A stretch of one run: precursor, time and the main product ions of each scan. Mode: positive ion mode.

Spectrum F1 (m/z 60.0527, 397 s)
54.0059 (103)
60.0527 (9999)

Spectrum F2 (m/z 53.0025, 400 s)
50.0154 (55)
51.0233 (185)
53.0025 (9999)

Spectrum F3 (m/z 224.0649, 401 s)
60.0763 (377)
65.8819 (407)
98.9147 (473)
116.9661 (2424)
119.1320 (426)
132.0657 (1125)
139.9821 (3637)
141.0018 (478)
142.9817 (1128)
143.8631 (425)
156.9977 (7050)
159.0131 (1376)
174.2027 (442)
182.0284 (1084)
185.0289 (545)
197.0287 (1532)
199.0444 (7582)
201.0601 (3371)
208.0329 (696)
224.0649 (9999)

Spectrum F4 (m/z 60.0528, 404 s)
54.0059 (119)
60.0528 (9999)

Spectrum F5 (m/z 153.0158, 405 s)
53.9394 (5035)
65.0059 (3903)
79.0543 (7662)
84.0630 (3410)
86.9729 (3918)
88.9524 (9236)
89.0233 (3478)
93.0695 (4754)
97.0645 (4500)
107.0488 (7368)
107.0600 (3962)
107.0854 (5179)
110.0595 (4471)
111.0438 (9999)
111.0554 (5043)
111.0631 (7762)
125.0596 (9192)
126.0541 (3458)
126.9552 (3690)
135.0442 (6714)
135.0546 (5241)
135.0799 (4197)
136.0143 (8034)
144.9662 (4138)

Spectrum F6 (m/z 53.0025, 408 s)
50.0156 (57)
51.0233 (132)
53.0026 (9999)

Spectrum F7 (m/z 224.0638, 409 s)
53.0479 (348)
73.1078 (500)
76.8833 (427)
92.0772 (484)
116.0711 (464)
116.9664 (2406)
139.9823 (3174)
142.9818 (1221)
156.9975 (6835)
159.0134 (1344)
172.0861 (459)
177.2064 (487)
182.0297 (948)
183.0132 (713)
185.0296 (770)
197.0280 (2380)
199.0446 (7719)
201.0598 (2707)
208.0311 (1489)
224.0645 (9999)

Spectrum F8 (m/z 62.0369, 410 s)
59.7858 (163)
62.0369 (9999)

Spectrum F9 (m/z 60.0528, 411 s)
54.0059 (88)
58.0374 (58)
60.0528 (9999)

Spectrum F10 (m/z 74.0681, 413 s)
54.0423 (310)
55.9347 (220)
56.0579 (9999)
57.0337 (336)
57.0450 (386)
63.9893 (258)
74.0680 (2932)

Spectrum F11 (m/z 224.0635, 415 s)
116.9661 (1869)
118.1272 (459)
135.0440 (591)
139.9820 (2617)
142.9820 (956)
156.9973 (6406)
159.0129 (1385)
182.0295 (867)
197.0287 (2156)
199.0440 (6791)
201.0600 (2417)
208.0329 (1455)
224.0644 (9999)

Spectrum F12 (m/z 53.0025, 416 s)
50.0155 (78)
51.0233 (135)
53.0025 (9999)

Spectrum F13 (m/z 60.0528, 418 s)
54.0059 (109)
60.0527 (9999)

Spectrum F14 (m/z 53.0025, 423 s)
50.0156 (67)
51.0233 (148)
53.0026 (9999)

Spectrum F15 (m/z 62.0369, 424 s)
62.0369 (6479)
62.0433 (9999)

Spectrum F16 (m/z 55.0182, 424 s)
51.0233 (417)
53.0026 (4656)
53.0390 (9999)
55.0182 (1633)

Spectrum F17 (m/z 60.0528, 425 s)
59.9304 (67)
60.0447 (6742)
60.0528 (9999)
60.0810 (4719)

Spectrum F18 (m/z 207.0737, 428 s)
54.9466 (246)
84.0803 (512)
136.0611 (320)
161.0710 (1410)
189.0657 (1682)
207.0757 (9999)

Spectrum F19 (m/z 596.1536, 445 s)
152.0706 (1252)
180.0113 (9999)
252.0324 (790)
269.0588 (4306)

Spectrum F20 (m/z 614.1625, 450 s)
140.0165 (1009)
168.0650 (298)
182.0269 (6479)
192.8649 (251)
208.0426 (2898)
225.0688 (2328)
254.0478 (2124)
271.0745 (9999)

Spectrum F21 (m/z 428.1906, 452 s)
88.0627 (460)
92.0816 (498)
142.8211 (503)
252.0862 (1080)
252.1219 (1131)
252.1587 (2917)
428.1931 (9999)

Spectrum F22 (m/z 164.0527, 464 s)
76.0216 (68)
92.0794 (80)
122.0268 (161)
122.0601 (65)
136.0756 (96)
141.0544 (64)
149.0472 (93)
151.0503 (136)
164.0529 (9999)

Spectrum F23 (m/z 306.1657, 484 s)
60.0446 (2771)
72.0809 (990)
84.0442 (634)
86.0963 (5947)
88.0394 (633)
92.0814 (418)
102.0549 (1286)
121.1054 (305)
129.0550 (568)
129.0657 (1737)
132.1019 (6025)
147.0764 (9999)
149.0595 (348)
157.0610 (726)
171.0797 (397)
173.1286 (713)
175.0714 (8422)
183.0803 (447)
183.1130 (702)
199.0750 (376)
201.0936 (480)
201.1236 (774)
219.1337 (7470)
229.1182 (736)
242.1413 (336)
261.1425 (377)
270.1447 (966)
288.1241 (601)
288.1545 (1369)
306.1688 (5825)

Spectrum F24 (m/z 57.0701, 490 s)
50.9157 (1749)
53.0026 (9999)
55.0546 (1686)

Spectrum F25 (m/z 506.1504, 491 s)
67.0313 (507)
92.0817 (579)
132.0443 (7255)
150.0548 (2478)
174.1141 (608)
181.0719 (9999)
192.1022 (732)
302.9997 (509)
316.9515 (552)
330.1709 (1147)
333.8117 (531)
368.1340 (609)
415.0266 (520)
439.8259 (640)

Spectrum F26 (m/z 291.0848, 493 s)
56.9650 (103)
133.0172 (318)
151.0278 (189)
159.0328 (53)
162.0366 (59)
163.0279 (79)
177.0434 (1149)
195.0540 (336)
203.0591 (248)
207.0534 (249)
221.0694 (1390)
233.0694 (250)
239.0803 (94)
247.0851 (580)
249.9794 (306)
251.0806 (169)
265.0963 (490)
267.9893 (282)
273.1245 (68)
291.0827 (9999)

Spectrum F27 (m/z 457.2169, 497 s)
110.0713 (234)
146.0598 (317)
156.0767 (871)
159.0912 (212)
164.0818 (287)
188.0705 (9999)
205.0971 (6020)
207.1229 (202)
225.0979 (1098)
235.0822 (335)
253.0935 (235)
253.1279 (386)
439.1714 (343)

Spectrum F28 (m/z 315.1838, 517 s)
103.0376 (287)
108.0430 (368)
130.0499 (669)
140.0164 (205)
142.0121 (765)
164.0168 (371)
166.0320 (383)
167.0355 (260)
168.0274 (1766)
182.0269 (348)
183.0302 (270)
184.0219 (2175)
186.0374 (423)
196.0216 (399)
208.0426 (1539)
209.0459 (1065)
210.0374 (9999)
227.0638 (1271)
231.0588 (246)
255.0600 (620)
256.0435 (608)
273.0706 (3015)
297.0713 (798)

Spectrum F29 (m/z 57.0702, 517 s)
53.0025 (9999)

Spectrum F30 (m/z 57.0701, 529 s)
53.0025 (9999)
55.0545 (2436)

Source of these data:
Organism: Homo sapiens
Run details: material: urine; method: LC-MS/MS positive, data-dependent MS2 setting IE1; treatment: nonsmokers
Dataset: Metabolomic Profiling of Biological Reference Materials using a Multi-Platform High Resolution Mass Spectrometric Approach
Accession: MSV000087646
